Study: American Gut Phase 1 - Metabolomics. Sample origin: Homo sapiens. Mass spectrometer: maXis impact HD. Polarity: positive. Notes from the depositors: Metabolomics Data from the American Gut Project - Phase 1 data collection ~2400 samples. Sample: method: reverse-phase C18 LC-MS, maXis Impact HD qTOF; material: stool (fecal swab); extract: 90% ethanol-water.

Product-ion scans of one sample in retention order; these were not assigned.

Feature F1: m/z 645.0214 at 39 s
203.792  0.49
258.860  0.47
372.966  0.53
394.035  0.57
420.981  0.49
478.984  0.69
529.820  0.61
552.938  0.53
595.391  0.69
643.237  1.00

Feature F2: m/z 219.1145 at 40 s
130.105  0.12
137.054  0.17
154.946  0.14
172.002  0.20
177.009  0.22
180.936  0.13
190.987  0.14
217.106  1.00

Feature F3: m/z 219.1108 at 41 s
118.919  0.12
131.002  0.20
177.026  0.13
178.954  0.16
184.101  0.12
192.960  0.15
202.091  0.13
212.929  0.12
217.109  0.61
219.110  1.00

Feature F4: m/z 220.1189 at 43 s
90.059  0.12
116.034  0.12
143.086  0.11
149.011  0.14
165.066  0.11
175.086  0.12
190.891  0.11
201.047  0.12
202.105  0.12
220.121  1.00

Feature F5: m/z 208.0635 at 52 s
116.051  0.06
128.048  0.06
130.074  0.07
143.994  0.07
146.061  1.00
147.060  0.06
148.047  0.09
162.051  0.10
190.050  0.16
191.087  0.07

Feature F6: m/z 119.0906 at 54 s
96.995  0.56
119.090  1.00

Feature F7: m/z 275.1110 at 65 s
188.039  0.09
192.068  0.06
203.027  0.08
233.009  0.05
246.995  0.08
250.925  0.06
254.013  0.07
259.117  0.07
266.041  0.07
275.111  1.00

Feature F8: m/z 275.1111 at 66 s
114.041  0.09
143.037  0.08
169.991  0.10
178.018  0.07
191.945  0.06
193.920  0.06
231.083  0.12
242.110  0.07
252.957  0.06
275.112  1.00

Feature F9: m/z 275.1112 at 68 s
113.980  0.05
170.893  0.05
172.925  0.06
205.988  0.08
228.979  0.05
250.940  0.07
252.920  0.06
259.107  0.06
273.181  0.05
275.112  1.00

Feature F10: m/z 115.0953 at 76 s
87.045  0.40
90.948  0.84
100.944  0.20
115.097  1.00

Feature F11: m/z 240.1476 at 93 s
89.060  1.00
91.065  0.04
133.085  0.69
134.096  0.03
151.099  0.05
177.113  0.17
195.125  0.11
212.946  0.05

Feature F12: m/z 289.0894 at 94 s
181.015  0.04
202.948  0.05
203.085  0.04
227.205  0.03
231.083  0.10
233.076  0.04
247.923  0.04
265.919  0.04
276.977  0.04
289.089  1.00

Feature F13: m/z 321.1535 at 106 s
167.073  0.09
168.007  0.07
235.007  0.07
236.986  0.05
252.918  0.07
303.142  0.36
304.145  0.14
311.078  0.08
319.130  0.11
321.151  1.00

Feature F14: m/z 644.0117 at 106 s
209.030  0.07
312.024  0.07
402.658  0.12
442.848  0.07
487.204  0.07
602.012  0.08
610.151  0.08
613.236  0.08
641.011  0.17
644.009  1.00

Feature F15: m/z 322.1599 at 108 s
137.049  0.06
196.893  0.04
241.065  0.05
246.986  0.05
248.144  0.04
277.099  0.04
280.861  0.04
303.140  1.00
304.149  0.09
322.156  0.36

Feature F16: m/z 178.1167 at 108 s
119.046  1.00
120.050  0.30
131.002  0.91
135.009  0.36
146.960  0.18
167.022  0.52

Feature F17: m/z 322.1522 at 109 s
84.957  0.06
87.043  0.06
171.114  0.06
207.050  0.06
274.934  0.06
280.113  0.07
303.139  1.00
304.149  0.16
320.149  0.06
322.154  0.21

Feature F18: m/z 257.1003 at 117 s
133.086  0.07
140.066  0.06
155.980  0.06
214.921  0.06
215.026  0.06
223.048  0.09
233.037  0.07
237.073  0.11
239.155  0.12
257.100  1.00

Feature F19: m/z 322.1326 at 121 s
107.049  0.11
163.030  0.15
172.993  0.10
177.056  0.11
251.077  0.21
262.139  0.09
270.215  0.16
281.907  0.13
303.140  0.39
320.142  1.00

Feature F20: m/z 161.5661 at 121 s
126.044  0.92
135.049  0.29
137.011  0.36
139.003  0.31
139.053  0.70
139.987  0.22
145.018  0.30
146.014  0.19
147.049  0.26
148.058  1.00

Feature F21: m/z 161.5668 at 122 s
100.989  0.16
113.036  0.14
125.036  0.12
126.045  0.64
134.984  0.10
135.050  0.32
136.048  0.11
139.053  1.00
146.990  0.15
148.058  0.62

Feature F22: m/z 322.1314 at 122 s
190.045  0.03
227.969  0.04
228.179  0.04
262.131  0.05
277.099  0.05
303.143  0.08
304.697  0.03
319.137  0.05
320.138  1.00
322.136  0.14

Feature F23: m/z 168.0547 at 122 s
84.959  0.08
126.046  0.06
133.032  0.03
135.055  0.04
139.053  0.16
147.040  0.05
148.058  0.07
155.047  0.09
163.987  0.03
168.056  1.00

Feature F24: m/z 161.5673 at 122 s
88.986  0.12
100.988  0.15
104.029  0.12
113.037  0.23
119.003  0.13
126.044  0.59
135.049  0.26
139.052  0.67
145.017  0.18
148.058  1.00

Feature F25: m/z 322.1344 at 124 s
262.138  0.11
319.137  0.08
320.140  1.00
322.135  0.03

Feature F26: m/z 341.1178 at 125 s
91.055  0.11
120.969  0.09
142.943  0.09
156.985  0.10
210.036  0.09
241.994  0.13
267.102  0.10
283.911  0.08
289.937  0.09
341.114  1.00

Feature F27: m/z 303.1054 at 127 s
84.961  0.26
144.102  0.19
155.070  0.25
189.043  0.18
211.000  0.30
222.106  0.24
237.030  0.21
263.036  0.21
299.047  0.31
303.109  1.00

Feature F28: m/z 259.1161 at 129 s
127.074  0.10
161.049  0.09
180.099  0.09
180.911  0.08
218.969  0.07
230.996  0.07
235.049  0.07
238.168  0.10
252.894  0.10
259.115  1.00

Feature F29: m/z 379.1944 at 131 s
107.078  0.05
130.997  0.06
143.071  0.05
201.003  0.06
331.813  0.06
346.995  0.06
355.911  0.08
361.146  0.26
377.141  1.00
379.192  0.92

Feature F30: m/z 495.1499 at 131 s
250.983  0.05
265.105  0.05
357.151  0.04
371.022  0.05
376.227  0.06
471.196  0.05
478.741  0.05
493.148  0.05
493.599  0.05
495.150  1.00

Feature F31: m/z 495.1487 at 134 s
124.997  0.02
142.940  0.02
150.143  0.03
161.063  0.03
183.072  0.05
195.066  0.03
200.089  0.03
283.121  0.03
375.202  0.14
495.148  1.00

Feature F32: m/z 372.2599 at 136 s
89.061  0.25
177.120  0.20
221.141  0.17
236.120  0.15
284.926  0.13
327.203  1.00
336.967  0.14
348.689  0.10
358.014  0.12
372.262  0.89

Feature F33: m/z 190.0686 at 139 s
85.088  0.05
98.955  0.07
125.990  0.06
130.041  0.05
131.969  0.05
139.053  0.14
161.068  0.29
168.065  0.11
181.035  0.05
190.069  1.00

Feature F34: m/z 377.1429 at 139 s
112.996  0.01
131.005  0.01
167.017  0.02
189.046  0.01
207.061  0.01
319.138  0.12
320.139  0.02
322.220  0.01
334.205  0.02
377.144  1.00

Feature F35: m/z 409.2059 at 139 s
119.089  0.05
244.971  0.08
306.029  0.08
330.188  0.06
339.222  0.05
342.672  0.05
391.191  0.26
392.218  0.05
407.188  0.37
409.203  1.00

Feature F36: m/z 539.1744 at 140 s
143.070  0.02
265.106  0.02
419.221  0.04
420.223  0.03
439.146  0.02
439.236  0.07
489.667  0.04
536.166  0.03
537.157  0.11
539.174  1.00

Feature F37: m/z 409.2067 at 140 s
300.133  0.05
304.150  0.05
324.038  0.06
391.186  0.15
391.199  0.16
398.070  0.06
407.148  0.07
407.193  0.29
407.252  0.09
409.204  1.00

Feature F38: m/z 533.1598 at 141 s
177.116  0.06
233.072  0.07
251.079  0.11
277.099  0.10
435.235  0.07
437.237  1.00
438.238  0.27
453.199  0.09
531.215  0.09
533.164  0.23

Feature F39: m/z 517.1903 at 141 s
109.070  0.06
266.031  0.05
368.942  0.04
405.907  0.04
436.279  0.06
437.237  1.00
438.241  0.28
439.243  0.12
507.276  0.06
517.189  0.05

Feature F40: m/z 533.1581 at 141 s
145.915  0.05
207.056  0.06
233.071  0.15
251.081  0.14
277.098  0.09
437.238  1.00
438.241  0.23
439.243  0.09
453.203  0.09
533.157  0.57

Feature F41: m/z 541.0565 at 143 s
156.012  0.51
158.007  0.04
271.033  1.00
272.035  0.15
273.031  0.05
419.225  0.04
523.253  0.03
539.171  0.29

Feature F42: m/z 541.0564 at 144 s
156.012  0.40
271.032  1.00
272.035  0.15
273.027  0.09

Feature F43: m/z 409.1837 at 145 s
365.150  0.02
407.190  0.73
409.184  1.00

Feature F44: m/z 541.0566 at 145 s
156.012  0.43
157.014  0.05
158.009  0.03
271.032  1.00
272.035  0.14
273.027  0.09

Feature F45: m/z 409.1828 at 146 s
349.183  0.13
407.189  1.00
409.185  0.41

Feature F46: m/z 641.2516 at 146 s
89.061  0.14
133.086  0.18
156.012  0.10
177.112  0.08
221.138  0.03
271.031  0.10
371.228  1.00
372.232  0.20

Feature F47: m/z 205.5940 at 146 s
126.045  0.23
139.054  0.17
145.018  0.10
148.057  0.17
161.065  1.00
163.029  0.24
181.039  0.11
183.079  0.69
184.084  0.08
196.086  0.09

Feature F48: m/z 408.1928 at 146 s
349.184  0.41
350.189  0.06
408.192  1.00

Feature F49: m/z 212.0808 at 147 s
138.034  0.04
139.052  0.06
148.057  0.07
155.047  0.03
161.066  0.22
163.026  0.04
181.045  0.05
183.081  0.21
189.046  0.03
212.083  1.00

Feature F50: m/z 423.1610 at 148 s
207.057  0.03
363.164  0.15
364.167  0.03
421.168  1.00
423.160  0.56

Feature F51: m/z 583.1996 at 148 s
371.237  0.04
463.253  0.18
464.261  0.04
481.253  0.04
482.270  0.04
483.268  0.14
487.186  0.03
580.265  0.03
581.184  0.03
583.203  1.00

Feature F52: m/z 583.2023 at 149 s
167.005  0.03
199.096  0.03
411.172  0.03
463.255  0.15
464.252  0.05
481.264  0.03
483.260  0.05
575.321  0.03
580.271  0.03
583.201  1.00

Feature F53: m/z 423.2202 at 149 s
258.056  0.04
305.159  0.04
333.105  0.04
360.999  0.04
363.161  0.16
390.276  0.04
391.203  0.07
421.079  0.06
421.168  1.00
423.220  0.86

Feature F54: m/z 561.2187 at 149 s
199.020  0.07
247.995  0.10
289.173  0.10
419.113  0.08
435.352  0.10
481.261  1.00
482.258  0.08
483.269  0.08
485.352  0.08
559.262  0.10

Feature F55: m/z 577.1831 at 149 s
194.102  0.06
207.049  0.05
267.784  0.05
277.092  0.05
356.114  0.05
387.909  0.04
481.260  1.00
482.266  0.27
495.206  0.07
577.182  0.30

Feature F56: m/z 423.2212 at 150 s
161.077  0.06
191.059  0.06
299.142  0.08
348.769  0.07
363.119  0.07
363.163  0.12
382.059  0.07
421.171  0.53
421.238  0.08
423.221  1.00

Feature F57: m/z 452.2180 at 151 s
100.954  0.04
201.031  0.03
247.068  0.04
319.144  0.03
344.686  0.03
349.187  0.11
382.436  0.04
407.188  0.21
409.818  0.04
452.218  1.00

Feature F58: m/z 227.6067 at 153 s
139.054  0.13
145.017  0.11
161.066  0.54
163.028  0.28
181.039  0.27
183.079  0.58
189.044  0.21
205.092  1.00
207.055  0.43
225.066  0.12

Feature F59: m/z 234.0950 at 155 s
146.040  0.05
147.040  0.05
161.065  0.24
163.029  0.09
174.073  0.25
181.066  0.06
183.079  0.23
203.081  0.07
205.093  0.17
234.097  1.00

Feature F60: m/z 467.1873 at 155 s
207.055  0.04
234.107  0.03
251.075  0.04
407.186  0.17
409.126  0.04
465.194  1.00
467.187  0.58

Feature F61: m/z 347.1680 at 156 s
161.082  0.03
215.097  0.03
275.064  0.02
284.920  0.03
287.103  0.02
295.161  0.02
303.146  0.02
318.936  0.04
345.147  0.11
347.168  1.00

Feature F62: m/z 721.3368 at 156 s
157.012  0.12
305.157  0.11
308.797  0.15
349.189  0.29
481.272  0.12
525.288  0.26
555.063  0.16
615.268  0.11
636.317  0.10
721.334  1.00

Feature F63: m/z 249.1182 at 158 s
161.065  0.05
163.029  0.04
183.080  0.02
189.043  0.02
196.086  0.02
205.092  0.07
207.055  0.07
227.105  0.12
233.070  0.03
249.118  1.00

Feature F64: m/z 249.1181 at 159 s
145.019  0.02
161.065  0.04
163.028  0.02
181.040  0.02
183.079  0.03
189.046  0.02
205.091  0.08
207.056  0.05
227.104  0.11
249.118  1.00

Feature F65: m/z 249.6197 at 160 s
145.019  0.38
161.065  0.38
163.028  0.34
181.040  0.19
183.078  0.33
189.043  0.21
205.092  0.55
207.055  0.65
227.105  1.00
233.071  0.65

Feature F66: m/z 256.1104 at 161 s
146.041  0.16
161.066  0.26
174.071  0.10
181.057  0.09
183.080  0.17
205.094  0.18
207.058  0.09
227.108  0.10
235.091  0.09
256.107  1.00

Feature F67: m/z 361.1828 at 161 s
127.009  0.07
139.053  0.06
143.069  0.11
185.114  0.05
210.113  0.06
244.109  0.06
296.935  0.05
307.992  0.05
348.107  0.06
361.186  1.00

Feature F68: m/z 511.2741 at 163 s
195.059  0.04
283.117  0.05
342.041  0.04
375.082  0.05
451.210  0.23
453.237  0.05
479.263  0.04
509.163  0.07
509.222  0.78
511.272  1.00

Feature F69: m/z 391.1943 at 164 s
135.020  0.02
141.925  0.01
149.136  0.01
151.039  0.02
167.033  0.01
192.981  0.01
278.075  0.01
333.086  0.02
389.173  0.29
391.193  1.00

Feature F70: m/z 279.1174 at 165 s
147.039  0.40
160.046  0.23
161.068  0.10
178.998  0.11
182.061  0.44
204.075  0.24
205.016  0.23
235.092  0.12
249.043  0.14
279.119  1.00

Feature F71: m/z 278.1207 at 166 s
146.047  0.09
155.045  0.13
160.050  0.12
161.066  0.15
168.056  0.12
174.071  0.17
205.095  0.10
249.119  0.09
251.082  0.11
278.119  1.00

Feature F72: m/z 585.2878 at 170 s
525.287  0.09
583.294  1.00
585.289  0.58

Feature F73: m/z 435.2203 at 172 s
155.088  0.01
161.130  0.01
221.133  0.01
258.064  0.01
337.109  0.01
340.221  0.02
375.198  0.03
414.474  0.01
433.206  0.16
435.221  1.00

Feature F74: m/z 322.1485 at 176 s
147.034  0.10
164.071  0.29
174.084  0.10
182.083  0.27
203.080  0.12
205.095  0.09
207.051  0.11
227.111  0.10
320.223  0.10
322.147  1.00

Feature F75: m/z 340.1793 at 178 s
89.061  0.02
133.087  0.02
144.077  0.02
155.103  0.01
177.113  0.01
189.051  0.01
337.672  0.02
338.175  0.03
338.679  0.02
340.179  1.00

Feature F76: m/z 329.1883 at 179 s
89.060  1.00
90.063  0.08
133.086  0.59
134.090  0.09
144.078  0.53
166.091  0.41
177.111  0.29
188.105  0.21
210.118  0.10
221.135  0.07

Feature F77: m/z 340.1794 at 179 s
89.060  0.02
133.085  0.01
134.088  0.01
166.091  0.01
177.116  0.01
330.188  0.01
337.672  0.01
338.172  0.03
338.673  0.01
340.179  1.00

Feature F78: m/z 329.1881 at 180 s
89.060  1.00
133.085  0.68
144.078  0.67
166.089  0.26
177.114  0.36
188.105  0.25
210.114  0.12
221.142  0.09
239.148  0.07
329.189  0.12

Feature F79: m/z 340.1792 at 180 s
89.058  0.02
166.092  0.01
166.819  0.01
188.103  0.01
198.010  0.01
251.870  0.01
277.096  0.01
337.673  0.01
338.172  0.05
340.179  1.00

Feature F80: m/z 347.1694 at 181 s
89.062  0.06
103.076  0.05
125.028  0.04
133.083  0.05
138.033  0.04
160.041  0.05
182.065  0.05
210.126  0.04
227.016  0.04
347.168  1.00

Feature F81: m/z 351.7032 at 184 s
89.060  1.00
107.072  0.08
133.087  0.52
144.078  0.47
166.090  0.31
177.112  0.15
188.105  0.24
210.116  0.11
221.140  0.11
309.201  0.10

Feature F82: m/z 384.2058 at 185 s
89.061  0.05
133.086  0.03
166.093  0.04
188.105  0.04
210.120  0.02
232.131  0.02
373.210  0.02
381.697  0.03
382.201  0.03
384.206  1.00

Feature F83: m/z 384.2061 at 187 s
89.060  0.12
133.085  0.06
144.078  0.03
166.092  0.05
177.115  0.02
188.104  0.05
232.131  0.02
381.699  0.08
382.202  0.05
384.206  1.00

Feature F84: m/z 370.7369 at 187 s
89.060  1.00
133.087  0.94
144.078  0.11
146.095  0.13
155.100  0.14
177.114  0.59
188.104  0.18
199.129  0.13
221.139  0.17
362.225  0.13

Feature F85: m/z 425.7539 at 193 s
89.061  1.00
133.086  0.75
144.078  0.31
166.090  0.59
177.113  0.35
188.103  0.79
210.118  0.44
221.140  0.24
417.244  0.43
417.742  0.26

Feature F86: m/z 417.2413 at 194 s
89.060  1.00
133.088  0.67
144.077  0.28
155.100  0.27
166.092  0.29
177.112  0.36
188.103  0.47
199.126  0.35
210.114  0.22
243.153  0.13

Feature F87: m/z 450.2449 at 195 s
89.060  0.09
133.087  0.10
144.078  0.07
166.092  0.08
188.107  0.06
439.257  0.10
439.762  0.04
447.232  0.07
447.736  0.11
450.245  1.00

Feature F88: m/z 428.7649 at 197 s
80.056  0.22
87.044  0.18
89.061  1.00
102.067  0.20
124.084  0.24
133.086  0.78
134.089  0.16
155.100  0.30
177.110  0.32
221.143  0.20

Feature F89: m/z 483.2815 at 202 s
87.045  0.11
89.061  0.76
133.087  1.00
144.078  0.22
166.092  0.30
177.114  0.44
188.105  0.34
210.117  0.31
221.140  0.27
243.153  0.11

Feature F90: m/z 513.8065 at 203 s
89.060  1.00
133.088  0.89
166.091  0.35
177.112  0.45
188.105  0.27
232.130  0.30
276.154  0.24
505.292  0.74
505.793  0.35
513.800  0.50

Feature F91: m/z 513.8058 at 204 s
89.060  1.00
133.087  0.80
166.091  0.23
177.114  0.57
188.105  0.44
210.118  0.40
232.127  0.19
254.146  0.23
505.296  0.64
505.794  0.41

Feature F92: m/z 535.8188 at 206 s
89.061  0.82
133.087  1.00
166.091  0.32
177.114  0.44
210.119  0.23
254.145  0.29
525.326  0.23
527.305  0.84
527.812  0.54
535.815  0.71

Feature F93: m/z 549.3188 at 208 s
89.060  0.99
133.087  1.00
144.077  0.19
166.092  0.36
177.113  0.60
188.105  0.36
210.117  0.36
221.140  0.28
232.130  0.31
254.145  0.22

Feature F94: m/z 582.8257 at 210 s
89.060  0.28
133.086  0.29
166.093  0.10
177.111  0.16
571.335  0.20
571.839  0.11
579.839  0.29
580.352  0.10
580.854  0.09
582.825  1.00

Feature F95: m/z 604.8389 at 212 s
89.060  0.09
133.086  0.14
188.105  0.10
210.119  0.08
593.348  0.24
601.333  0.09
601.857  0.28
602.360  0.16
602.861  0.09
604.839  1.00

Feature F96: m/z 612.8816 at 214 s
89.060  1.00
133.087  0.77
177.115  0.28
188.104  0.22
210.115  0.12
221.139  0.32
232.129  0.13
254.143  0.22
276.158  0.14
611.325  0.46

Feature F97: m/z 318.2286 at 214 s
87.045  0.75
117.067  0.07
133.088  0.08
146.083  0.08
147.086  0.06
232.187  0.24
233.192  0.09
249.108  0.07
258.207  0.10
318.229  1.00

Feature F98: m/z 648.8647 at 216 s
89.060  0.20
133.087  0.20
177.113  0.10
637.361  0.13
637.873  0.11
638.379  0.08
645.882  0.66
646.389  0.46
646.892  0.21
648.866  1.00

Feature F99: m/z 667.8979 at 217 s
89.060  0.45
133.087  0.47
177.112  0.20
188.104  0.09
276.156  0.12
656.907  0.19
659.394  0.22
665.417  0.34
665.922  0.20
667.895  1.00

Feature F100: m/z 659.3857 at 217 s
89.060  1.00
133.085  0.94
166.090  0.19
177.113  0.42
188.105  0.25
221.140  0.23
254.142  0.20
265.166  0.17
655.858  0.17
659.377  0.25

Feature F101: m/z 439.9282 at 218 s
80.055  0.22
89.061  1.00
102.067  0.70
124.079  0.46
133.086  0.70
144.076  0.30
146.095  0.37
166.090  0.36
199.126  0.26
221.139  0.58

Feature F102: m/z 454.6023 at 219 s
80.055  0.24
89.060  0.71
102.068  0.20
124.082  0.33
133.087  1.00
155.099  0.23
166.091  0.27
177.114  0.42
215.128  0.17
221.138  0.23

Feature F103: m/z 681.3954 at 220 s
89.059  0.87
133.087  1.00
177.114  0.54
210.119  0.40
221.145  0.91
243.154  0.21
254.141  0.42
276.157  0.27
677.881  0.34
679.423  0.19

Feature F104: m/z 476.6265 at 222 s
80.055  0.19
89.060  1.00
102.068  0.29
124.080  0.10
133.087  0.93
146.094  0.19
155.099  0.33
168.109  0.11
177.114  0.54
221.137  0.13

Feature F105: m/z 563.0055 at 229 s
80.056  0.20
89.059  0.84
133.087  1.00
155.101  0.20
166.091  0.21
177.113  0.60
199.128  0.20
210.121  0.21
221.140  0.48
232.131  0.21

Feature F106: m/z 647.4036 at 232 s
89.060  0.14
133.085  0.11
215.128  1.00
216.128  0.10
259.156  0.10
303.179  0.16
347.208  0.07
611.360  0.09
629.370  0.05
647.413  0.24

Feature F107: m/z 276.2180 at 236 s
87.044  0.55
139.116  0.05
147.121  0.06
151.001  0.08
186.188  0.09
211.045  0.08
213.916  0.06
223.065  0.05
250.888  0.05
276.220  1.00

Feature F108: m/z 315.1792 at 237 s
173.079  0.06
200.093  0.04
229.134  0.11
257.129  0.05
271.142  0.05
281.133  0.06
289.151  0.05
295.222  0.05
313.169  0.04
315.177  1.00

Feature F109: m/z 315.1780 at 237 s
133.061  0.06
134.963  0.09
213.101  0.06
214.111  0.07
229.137  0.25
265.209  0.07
271.139  0.07
299.176  0.07
313.238  0.14
315.177  1.00

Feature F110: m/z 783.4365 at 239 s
177.113  0.09
259.161  0.08
425.172  0.10
451.088  0.08
658.203  0.09
771.427  0.11
779.489  0.11
780.479  0.09
781.452  0.09
783.441  1.00

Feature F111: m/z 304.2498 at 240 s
118.088  0.25
146.083  0.09
159.084  0.07
164.093  0.15
165.094  0.06
167.107  0.06
275.163  0.08
282.168  0.10
285.187  0.06
304.251  1.00

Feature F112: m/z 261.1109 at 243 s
75.063  0.03
79.060  0.04
120.067  0.03
141.119  0.03
156.978  0.03
201.149  0.04
214.217  0.05
242.210  0.03
243.173  0.03
261.111  1.00

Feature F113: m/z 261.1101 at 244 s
125.029  0.08
159.038  0.08
172.130  0.08
174.183  0.06
214.214  0.16
215.219  0.13
219.050  0.08
221.107  0.06
242.213  0.10
261.112  1.00

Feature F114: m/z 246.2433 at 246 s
98.978  0.06
129.065  0.07
132.962  0.05
148.085  0.05
227.200  0.06
228.155  0.06
228.228  0.07
231.064  0.05
244.067  0.05
246.245  1.00

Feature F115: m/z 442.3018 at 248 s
89.060  0.06
143.107  1.00
144.108  0.12
166.094  0.03
275.191  0.04
425.277  0.23
426.278  0.04
442.299  0.18

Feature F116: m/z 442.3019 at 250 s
89.063  0.04
117.094  0.04
133.087  0.05
143.107  1.00
144.109  0.09
177.107  0.04
425.271  0.26
426.272  0.09
440.287  0.05
442.302  0.26

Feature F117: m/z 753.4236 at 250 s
188.100  0.09
211.145  0.10
229.142  0.17
283.269  0.10
321.111  0.11
469.128  0.12
609.350  0.12
669.415  0.15
750.457  0.11
753.429  1.00

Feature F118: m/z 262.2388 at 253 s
128.062  0.04
200.207  0.05
214.217  0.37
214.936  0.05
216.997  0.04
235.001  0.05
238.120  0.07
246.933  0.04
259.184  0.06
262.239  1.00
